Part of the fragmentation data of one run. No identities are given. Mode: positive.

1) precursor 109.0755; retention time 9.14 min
109.077	100
106.015	9

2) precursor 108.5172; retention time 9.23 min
97.010	100

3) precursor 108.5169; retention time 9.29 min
106.013	100

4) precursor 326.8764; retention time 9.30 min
90.976	100
261.894	25
200.004	15
225.092	13
279.902	12
286.153	12
158.962	11
281.878	11
325.181	10
325.324	10
148.959	10
155.086	9
233.901	9
271.149	9
280.119	9
316.145	9
108.987	8

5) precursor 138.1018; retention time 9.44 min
138.100	100
121.076	20
80.945	15
122.091	15
120.056	9
110.062	8
97.074	7

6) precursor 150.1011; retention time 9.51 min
150.100	100
133.076	18
123.091	14
80.946	10
110.086	9
124.088	9
134.077	9
109.074	9
110.064	8
111.054	7
109.042	7
108.050	6
116.971	5
131.926	5
93.043	5

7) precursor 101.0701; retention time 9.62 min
101.069	100
97.508	10
89.000	9

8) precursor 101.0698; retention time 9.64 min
101.071	100
85.050	14

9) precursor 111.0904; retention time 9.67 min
111.090	100
106.015	39
97.010	11
98.013	7
89.001	5
107.011	5
97.123	4
109.095	3

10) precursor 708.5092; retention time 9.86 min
663.453	100
495.264	56
664.453	39
439.202	35
327.075	25
607.389	24
706.144	19
706.481	17
496.265	15
383.139	14
551.327	14
251.045	12
708.500	9
608.392	9
665.465	8
706.821	7
440.204	6
328.082	4
552.335	4
497.274	3
666.466	3
384.140	2

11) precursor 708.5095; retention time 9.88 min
663.451	100
495.265	86
664.456	46
439.201	43
327.078	32
607.390	28
496.269	24
383.138	20
551.328	18
251.045	13
708.513	12
706.483	12
440.201	11
608.399	11
706.819	9
706.147	9
328.079	8
552.335	7
497.269	6
384.141	6
665.474	5
307.112	3

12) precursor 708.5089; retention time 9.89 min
663.451	100
664.454	40
495.264	33
607.390	23
439.200	20
327.078	14
496.266	14
706.145	13
708.511	12
551.329	12
706.482	11
665.457	10
608.396	9
383.137	7
706.813	6
440.205	6
497.272	4
552.327	4
251.045	4
384.141	2
666.466	2
328.080	2

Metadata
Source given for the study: Escherichia coli
Instrument: maXis 4G
Study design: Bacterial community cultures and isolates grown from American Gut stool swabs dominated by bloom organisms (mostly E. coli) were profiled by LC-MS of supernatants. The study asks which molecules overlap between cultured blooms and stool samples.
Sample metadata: extract: solid-phase extraction, methanol eluate; medium: tryptic soy broth; material: culture supernatant
Project: AMG Bloom Attack
Keywords: bacteria, cultures, bloom
